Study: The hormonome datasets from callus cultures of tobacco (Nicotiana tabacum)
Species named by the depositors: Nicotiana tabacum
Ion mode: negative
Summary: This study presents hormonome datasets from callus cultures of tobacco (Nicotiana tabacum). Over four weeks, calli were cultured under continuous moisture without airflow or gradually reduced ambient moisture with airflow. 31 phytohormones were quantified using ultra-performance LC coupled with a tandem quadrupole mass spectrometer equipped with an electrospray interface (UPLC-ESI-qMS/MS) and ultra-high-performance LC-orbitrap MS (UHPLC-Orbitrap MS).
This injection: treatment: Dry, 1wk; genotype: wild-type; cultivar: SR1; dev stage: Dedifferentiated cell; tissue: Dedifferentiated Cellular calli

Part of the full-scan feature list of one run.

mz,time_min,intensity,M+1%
291.135,6.06,1.3e4,-
289.051,6.10,8.8e3,-
289.112,6.11,2.3e3,-
291.182,6.12,2.4e5,-
289.036,6.12,1.2e3,-
289.103,6.16,2.3e3,-
291.160,6.24,2.8e3,-
291.051,6.25,2.5e3,-
289.075,6.27,1.2e4,-
289.051,6.30,7.4e3,-
291.145,6.34,5.0e4,-
291.054,6.34,6.4e3,-
289.112,6.36,2.1e3,-
289.036,6.38,2.4e3,-
291.182,6.39,1.4e4,-
291.099,6.39,5.2e3,-
289.157,6.39,1.1e4,-
289.086,6.40,1.8e4,-
291.073,6.41,2.4e3,-
289.061,6.43,1.9e4,-
291.091,6.43,9.1e4,-
291.099,6.52,7.2e3,-
289.130,6.52,1.9e5,-
289.166,6.53,9.2e5,-
291.135,6.55,4.1e6,-
289.051,6.57,3.0e5,-
291.181,6.59,1.4e4,-
291.063,6.64,2.5e3,-
291.072,6.69,2.8e3,-
289.093,6.70,3.4e4,-
289.130,6.75,3.2e5,-
291.181,6.75,2.9e4,-
291.124,6.79,1.6e3,-
291.096,6.87,5.8e5,-
289.155,6.87,2.7e3,-
291.067,6.88,1.1e5,-
289.002,6.88,7.6e3,-
289.104,6.91,2.6e3,-
291.108,6.92,3.1e4,-
291.008,6.97,1.5e3,-
289.031,6.97,2.7e3,-
289.174,6.98,1.5e3,-
291.182,6.99,1.0e5,-
289.112,7.02,1.3e3,-
289.157,7.03,2.9e3,-
291.196,7.04,2.0e3,-
291.169,7.04,1.3e3,-
291.128,7.06,2.5e3,-
289.076,7.06,2.2e4,-
291.135,7.08,1.5e5,-
289.093,7.11,3.2e4,-
289.120,7.12,5.1e3,-
291.145,7.12,1.0e5,-
291.099,7.13,3.5e4,-
291.091,7.16,9.8e4,-
289.166,7.17,2.6e5,-
291.171,7.18,5.8e3,-
291.128,7.21,2.0e3,-
291.197,7.21,1.4e3,-
289.112,7.21,1.4e3,-
291.067,7.22,8.3e3,-
291.123,7.24,1.5e3,-
291.160,7.25,2.2e3,-
289.130,7.25,2.0e5,-
291.099,7.28,3.0e4,-
289.062,7.30,2.2e4,-
289.103,7.30,3.0e3,-
291.197,7.33,1.5e3,-
289.072,7.35,3.3e4,-
289.120,7.36,7.6e4,-
289.093,7.38,8.8e4,-
291.126,7.39,2.7e3,-
291.171,7.46,7.5e3,-
290.988,7.46,1.4e3,-
289.166,7.47,4.1e5,-
289.130,7.47,2.0e5,-
291.145,7.49,5.8e4,-
140.986,7.53,4.7e4,-
137.036,7.53,3.3e3,-
141.056,7.53,2.3e4,-
136.991,7.54,1.9e3,-
141.092,7.54,1.2e4,-
137.004,7.55,2.8e3,-
137.019,7.55,9.8e2,-
137.036,7.58,3.1e3,-
137.028,7.62,9.1e2,-
141.017,7.65,4.7e4,-
137.021,7.66,1.6e4,-
141.050,7.69,1.1e4,-
137.036,7.72,2.7e3,-
137.044,7.72,1.7e3,-
141.067,7.74,8.6e2,-
137.024,7.77,2.6e5,-
137.044,7.80,1.4e3,-
141.050,7.81,3.0e4,-
137.019,7.81,1.4e3,-
136.999,7.82,1.2e3,-
137.036,7.85,2.6e3,-
140.986,7.86,4.6e4,-
137.061,7.86,1.1e4,-
